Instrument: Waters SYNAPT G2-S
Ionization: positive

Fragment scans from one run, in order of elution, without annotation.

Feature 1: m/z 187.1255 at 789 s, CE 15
109.066 37
116.060 49
131.061 40
141.872 58
145.071 44
149.084 100
161.095 33
187.125 42

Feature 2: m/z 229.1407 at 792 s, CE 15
106.066 49
107.122 30
117.069 36
118.064 25
143.071 32
147.079 34
148.083 39
148.088 100
149.071 43
149.089 25
153.979 23
157.099 38
158.092 30
167.074 73
172.087 33
174.130 50
177.098 30
177.843 25
178.175 23
186.115 71
189.111 28
210.047 33
213.111 48
229.142 25

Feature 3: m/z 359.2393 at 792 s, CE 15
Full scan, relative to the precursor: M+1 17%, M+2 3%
140.900 3
151.034 3
158.007 3
182.889 5
210.101 3
221.863 3
224.025 3
229.195 3
240.165 2
259.220 9
289.175 3
292.336 5
305.297 3
313.194 3
317.185 6
330.169 5
333.134 3
333.218 3
350.182 7
356.954 4
359.238 100

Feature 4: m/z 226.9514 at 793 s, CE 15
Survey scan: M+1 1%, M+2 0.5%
106.064 28
124.088 35
128.064 77
148.086 100
149.090 35
154.077 22
166.069 42
173.095 27
187.047 18
188.117 22
189.112 16
194.093 24
197.110 22
209.112 28
213.069 30
214.112 26
218.238 18

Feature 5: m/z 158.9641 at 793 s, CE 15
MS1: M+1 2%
106.066 66
131.059 53
131.071 100
133.076 47
143.071 56
144.079 84
144.083 50
147.082 49
147.090 97

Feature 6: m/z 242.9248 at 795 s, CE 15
119.075 77
121.076 42
122.081 45
124.081 43
124.087 56
128.986 49
131.068 100
132.042 43
139.980 60
140.049 68
148.962 45
150.927 62
158.096 42
160.072 51
163.909 43
164.050 94
164.127 55
173.001 45
176.971 57
179.838 70
180.105 49
190.244 62
190.849 72
204.080 49
215.992 51
221.155 74
228.979 45
230.088 49

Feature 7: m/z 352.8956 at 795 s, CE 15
121.063 9
124.087 21
136.085 7
148.083 39
148.090 22
157.082 10
173.070 11
196.043 7
213.110 9
215.095 11
216.094 8
220.084 10
230.141 100
231.122 20
231.138 8
244.105 7
249.169 7
251.287 9
253.067 12
253.739 11
262.249 7
301.823 9
310.327 8
311.257 8
312.719 11
335.205 12
338.238 12
338.285 15

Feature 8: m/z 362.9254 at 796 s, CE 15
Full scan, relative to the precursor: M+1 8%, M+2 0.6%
158.964 30
184.887 56
190.067 78
193.083 34
205.137 50
209.994 54
243.097 28
243.125 32
260.950 62
273.160 28
302.132 40
305.262 40
321.201 40
336.186 34
350.102 100
350.167 28
351.173 38
352.869 44
359.251 36

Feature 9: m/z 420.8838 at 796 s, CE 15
158.964 56
159.078 48
173.188 40
216.924 49
217.931 67
235.129 63
237.115 51
242.142 49
248.997 100
251.127 49
252.126 53
287.186 35
295.152 42
299.191 44
318.134 51
323.147 37
341.265 79
348.964 56
356.152 95
361.295 37
378.207 44
406.337 49
408.307 74
415.730 33

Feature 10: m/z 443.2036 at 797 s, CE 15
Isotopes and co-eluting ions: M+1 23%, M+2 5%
121.101 30
184.889 100
229.024 76
241.037 60
242.930 36
244.891 56
254.138 28
319.170 90
321.123 54
343.925 38
361.174 64
403.353 30
439.051 44
443.201 92

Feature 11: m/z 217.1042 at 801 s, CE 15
134.097 58
144.080 83
147.082 42
149.115 44
158.070 77
162.069 67
165.110 44
173.082 44
175.094 89
175.135 61
188.143 61
189.116 61
191.085 42
200.118 100
201.146 50

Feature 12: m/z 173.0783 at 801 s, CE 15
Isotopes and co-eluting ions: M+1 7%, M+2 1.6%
107.068 70
129.048 94
130.056 46
135.045 44
144.083 100
158.094 64
162.094 30
169.953 44

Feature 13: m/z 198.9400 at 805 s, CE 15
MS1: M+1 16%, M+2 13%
100.954 58
112.922 38
116.879 48
116.951 58
123.894 100
140.900 48
140.916 80
141.106 52
142.066 50
160.921 45
166.985 65
173.076 83

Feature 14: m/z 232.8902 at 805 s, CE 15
100.955 64
100.993 41
103.946 41
105.960 41
106.983 100
109.993 76
122.973 43
123.075 46
125.003 41
134.902 89
141.948 73
151.071 59
152.057 38
152.913 100
154.900 41
154.915 70
156.896 59
160.084 41
168.926 59
173.928 84
175.932 92
180.882 81
208.913 41
211.851 68
223.244 92

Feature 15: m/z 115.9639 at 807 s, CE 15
100.122 59
100.994 100
106.884 55
110.980 55

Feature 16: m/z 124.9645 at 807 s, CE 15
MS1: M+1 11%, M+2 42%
105.673 51
116.875 100

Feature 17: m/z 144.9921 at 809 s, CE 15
104.008 72
117.061 59
119.320 100
132.085 79

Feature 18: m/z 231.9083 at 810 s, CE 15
105.033 52
106.980 42
116.929 36
120.042 66
131.904 100
132.883 15
132.887 70
132.892 49
132.903 78
134.890 30
136.900 30
150.912 36
150.917 22
151.945 36
152.934 48
172.927 56
174.875 39
174.880 35
178.894 60
191.942 50
202.852 68
205.080 58
206.824 72
212.919 38

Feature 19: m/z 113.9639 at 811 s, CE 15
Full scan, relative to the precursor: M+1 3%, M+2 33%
102.993 33
105.073 65
105.119 48
108.088 44
110.924 100
112.029 84

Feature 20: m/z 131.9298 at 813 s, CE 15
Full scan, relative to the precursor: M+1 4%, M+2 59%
100.957 100

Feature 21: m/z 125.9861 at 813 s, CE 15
109.969 100

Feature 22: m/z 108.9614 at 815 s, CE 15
103.634 100
103.705 65
104.668 48
105.791 87
107.010 58
107.094 45

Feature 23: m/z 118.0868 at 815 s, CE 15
108.609 100

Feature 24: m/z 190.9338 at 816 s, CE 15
104.960 35
107.048 57
116.930 57
135.044 26
138.964 25
173.116 100

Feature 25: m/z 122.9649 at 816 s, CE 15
115.336 100

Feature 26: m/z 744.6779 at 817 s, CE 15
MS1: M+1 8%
338.209 79
376.371 33
399.825 42
426.659 27
428.807 26
442.966 38
477.768 55
479.987 30
480.242 23
486.715 22
532.315 25
543.153 33
547.041 100
556.653 27
562.768 27
566.550 75
569.680 32
570.819 22
582.732 27
598.672 22
635.668 32
637.133 34
646.347 55
664.646 60
665.624 25
689.500 45
698.381 41
711.585 33

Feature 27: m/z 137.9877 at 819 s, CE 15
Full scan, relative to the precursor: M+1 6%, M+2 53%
113.028 70
114.970 32
119.994 32
121.153 100
130.834 45
136.027 38

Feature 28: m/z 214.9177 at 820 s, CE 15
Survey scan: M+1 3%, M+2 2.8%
101.040 8
101.939 7
116.930 16
116.935 6
119.000 11
133.010 9
134.941 9
140.898 6
193.992 100
194.912 7
211.871 7

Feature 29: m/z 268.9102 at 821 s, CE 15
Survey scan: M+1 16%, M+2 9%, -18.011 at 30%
107.900 24
118.930 41
128.912 23
130.907 24
139.958 36
142.911 33
142.918 36
144.914 23
158.923 23
167.918 28
172.932 27
180.098 26
182.936 100
185.896 29
186.943 24
189.930 33
192.883 45
192.890 30
195.862 29
202.889 27
202.901 24
205.252 24
206.918 26
210.880 45
224.872 29
232.853 24
236.836 29
263.211 41

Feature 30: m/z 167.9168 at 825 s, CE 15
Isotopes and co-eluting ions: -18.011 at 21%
107.984 33
112.955 40
130.957 62
130.965 38
141.914 100

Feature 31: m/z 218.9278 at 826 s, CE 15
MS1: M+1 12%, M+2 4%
116.056 12
118.920 20
120.953 100
124.028 21
130.077 13
133.109 11
133.912 30
136.921 16
136.934 18
137.978 17
138.962 82
139.005 16
140.079 15
143.073 15
155.046 13
156.969 26
156.975 12
157.891 15
157.953 13
159.020 16
160.966 24
167.916 13
172.107 70
178.907 17
183.135 23
191.915 15
204.078 19
210.876 14

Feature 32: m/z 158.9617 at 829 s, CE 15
100.934 100
114.960 72
117.001 86
150.917 48

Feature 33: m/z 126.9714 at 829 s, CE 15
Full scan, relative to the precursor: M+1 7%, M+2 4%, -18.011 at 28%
127.040 100

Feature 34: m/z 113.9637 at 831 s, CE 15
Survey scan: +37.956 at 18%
101.234 100
105.409 84

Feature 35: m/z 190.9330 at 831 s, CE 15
101.941 38
109.899 25
122.121 39
132.903 100
135.049 41

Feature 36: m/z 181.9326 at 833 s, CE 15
100.957 100
114.984 73
119.968 74
171.863 56

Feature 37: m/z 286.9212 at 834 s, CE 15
111.893 14
132.885 9
149.908 14
162.910 9
166.935 8
171.858 21
172.835 15
177.992 9
189.869 12
191.123 13
198.911 10
199.928 20
201.881 8
206.823 8
209.873 100
209.877 24
210.876 35
211.000 9
211.871 9
212.871 18
227.884 23
227.891 11
228.925 9
236.808 9
246.992 12
250.894 8
251.241 13
265.041 12

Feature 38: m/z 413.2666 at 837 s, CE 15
205.866 23
212.825 24
222.072 32
244.788 24
247.845 38
248.830 42
249.834 44
250.792 32
251.817 29
260.810 28
265.849 37
267.793 48
267.847 46
293.786 29
293.826 52
297.775 34
307.780 23
311.837 100
323.833 24
326.771 28
329.849 54
330.319 35
336.835 28
339.830 23
346.797 31
356.829 29
357.877 29
398.057 32

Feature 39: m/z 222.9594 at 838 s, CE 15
106.066 12
122.969 9
132.900 11
132.906 31
133.910 14
135.905 9
136.073 9
136.985 9
137.966 8
137.978 7
149.905 100
150.914 29
151.920 13
153.912 8
167.917 8
169.910 13
169.922 13
185.885 7
185.930 7
187.853 19
207.036 7
209.871 12

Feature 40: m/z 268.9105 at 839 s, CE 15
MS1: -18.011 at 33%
107.070 29
125.070 24
125.974 22
133.911 37
148.922 56
149.908 83
150.915 34
151.919 35
152.982 25
160.915 36
166.932 100
168.932 50
169.890 28
176.857 25
179.819 42
188.863 27
190.873 30
192.908 35
193.900 22
194.915 40
198.932 69
209.941 39
209.947 29
210.883 37
223.183 31
239.981 24
257.134 24
264.759 24

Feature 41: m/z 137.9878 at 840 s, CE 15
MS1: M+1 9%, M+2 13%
102.639 100

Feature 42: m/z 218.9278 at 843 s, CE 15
111.893 39
113.950 16
114.961 20
116.060 19
116.954 23
118.919 100
120.954 44
122.917 14
132.902 12
134.939 16
136.932 39
138.964 96
151.924 28
155.991 21
169.921 18
172.862 12
172.933 29
182.917 26
183.830 23
184.956 12
189.919 17
207.120 39
214.067 15
216.080 43

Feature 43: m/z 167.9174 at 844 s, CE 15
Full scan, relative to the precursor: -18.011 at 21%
112.956 100
114.935 86

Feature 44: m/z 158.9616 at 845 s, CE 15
118.929 100
138.620 100
146.243 89

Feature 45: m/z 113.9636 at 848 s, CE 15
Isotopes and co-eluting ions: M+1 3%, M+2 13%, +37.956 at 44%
110.070 100

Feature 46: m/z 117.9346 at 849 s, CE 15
104.617 100

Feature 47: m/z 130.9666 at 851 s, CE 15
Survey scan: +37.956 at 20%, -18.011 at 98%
107.861 42
114.098 100
118.846 67
122.049 36
126.125 44

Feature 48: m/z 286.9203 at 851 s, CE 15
128.874 7
166.935 18
174.915 6
191.887 8
192.871 13
196.794 9
202.768 8
208.862 6
209.872 100
209.879 42
210.873 12
210.879 28
212.870 25
226.883 6
227.875 8
227.881 25
227.886 31
228.885 8
228.918 6
229.875 9
231.232 7
235.998 7
245.894 10
247.030 6
247.885 12
250.899 7
254.922 6
268.909 9

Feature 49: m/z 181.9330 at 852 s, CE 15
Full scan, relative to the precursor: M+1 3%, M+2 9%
110.981 56
118.922 100
124.852 71
125.047 71
137.082 68
142.896 44

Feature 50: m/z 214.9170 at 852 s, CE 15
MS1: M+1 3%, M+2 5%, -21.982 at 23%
112.923 23
116.933 32
116.949 32
120.971 24
133.910 35
136.931 56
149.903 29
159.953 39
166.918 48
185.808 100
205.944 31

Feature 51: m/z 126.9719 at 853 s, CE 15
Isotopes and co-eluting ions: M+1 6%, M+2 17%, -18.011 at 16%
112.923 100
